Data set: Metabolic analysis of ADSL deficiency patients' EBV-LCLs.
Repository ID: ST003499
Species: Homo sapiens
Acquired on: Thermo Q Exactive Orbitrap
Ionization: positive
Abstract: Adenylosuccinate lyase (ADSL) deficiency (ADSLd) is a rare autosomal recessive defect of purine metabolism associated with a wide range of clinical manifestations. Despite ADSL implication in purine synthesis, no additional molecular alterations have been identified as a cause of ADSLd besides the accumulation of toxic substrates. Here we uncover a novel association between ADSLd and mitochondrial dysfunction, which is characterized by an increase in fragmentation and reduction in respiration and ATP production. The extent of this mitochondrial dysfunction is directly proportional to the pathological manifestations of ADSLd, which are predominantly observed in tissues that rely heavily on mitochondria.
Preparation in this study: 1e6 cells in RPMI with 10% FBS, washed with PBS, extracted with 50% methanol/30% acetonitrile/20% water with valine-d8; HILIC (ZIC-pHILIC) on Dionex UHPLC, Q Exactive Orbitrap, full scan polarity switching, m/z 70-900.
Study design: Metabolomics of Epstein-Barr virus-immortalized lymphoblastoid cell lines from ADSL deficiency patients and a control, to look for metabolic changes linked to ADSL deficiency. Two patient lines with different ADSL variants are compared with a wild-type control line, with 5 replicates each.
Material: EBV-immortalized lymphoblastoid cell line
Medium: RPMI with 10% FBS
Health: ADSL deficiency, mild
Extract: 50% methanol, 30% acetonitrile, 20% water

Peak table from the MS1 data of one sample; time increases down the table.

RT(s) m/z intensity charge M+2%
1082 128.992 4.8e5 - -
1082 157.084 3.8e5 - -
1082 308.886 3.8e5 - -
1082 128.934 2.2e5 - -
1082 764.738 1.8e5 - -
1082 229.141 1.7e5 - -
1082 168.885 1.1e5 - -
1082 717.331 1.0e5 - -
1082 128.923 1.0e5 - -
1083 738.811 1.1e6 - -
1083 822.793 8.9e5 - -
1083 636.793 7.6e5 - -
1083 698.793 6.8e5 - -
1083 128.913 6.2e5 - -
1083 102.974 4.1e5 - -
1083 853.793 3.7e5 - -
1083 769.811 3.5e5 - -
1083 350.987 3.3e5 - -
1083 374.857 2.4e5 - -
1083 742.756 2.1e5 - -
1083 226.937 2.0e5 - -
1083 128.935 1.9e5 - -
1083 873.802 1.5e5 - -
1083 780.801 1.5e5 - -
1083 443.904 1.4e5 1 -
1083 168.926 1.3e5 - -
1083 318.920 1.3e5 - -
1083 128.974 1.3e5 - -
1083 128.834 1.2e5 - -
1083 791.793 1.1e5 - -
1085 676.811 1.0e6 1 -
1085 530.829 1.0e6 - -
1085 614.811 9.1e5 - -
1085 420.867 6.5e5 - -
1085 862.812 6.2e5 1 -
1085 104.008 5.9e5 - -
1085 758.820 4.4e5 - -
1085 398.885 4.0e5 - -
1085 186.957 3.8e5 - -
1085 592.803 3.7e5 - -
